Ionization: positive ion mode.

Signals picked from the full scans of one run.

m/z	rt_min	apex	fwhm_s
596.574	17.06	1.9e2	28
526.407	17.06	1.9e2	125
438.368	17.06	1.7e2	103
551.496	17.06	1.6e2	10
568.550	17.06	1.5e2	18
580.548	17.06	2.6e2	90
552.511	17.06	2.5e2	9
758.182	17.06	1.8e2	16
554.530	17.06	1.6e2	16
506.443	17.06	1.5e2	5
504.418	17.06	1.4e2	8
582.561	17.07	2.1e2	24
571.446	17.07	1.6e2	56
650.607	17.07	1.6e2	5
670.564	17.07	1.4e2	5
562.500	17.08	2.3e2	45
528.393	17.09	2.7e2	72
594.560	17.09	2.7e2	120
568.545	17.09	1.9e2	6
542.418	17.09	1.7e2	23
506.434	17.09	1.5e2	5
604.542	17.10	2.5e2	47
548.485	17.10	2.2e2	60
396.320	17.10	1.7e2	31
512.394	17.10	1.6e2	14
579.529	17.10	1.4e2	9
566.531	17.11	2.6e2	44
632.572	17.11	2.1e2	31
401.271	17.11	1.9e2	22
556.437	17.11	1.9e2	3
494.439	17.11	1.8e2	23
610.586	17.11	1.7e2	10
621.574	17.11	1.5e2	2
577.510	17.11	1.5e2	24
526.505	17.11	1.5e2	28
628.533	17.11	1.4e2	4
538.499	17.12	2.5e2	67
537.476	17.12	1.6e2	6
590.528	17.12	2.3e2	43
622.584	17.12	2.1e2	29
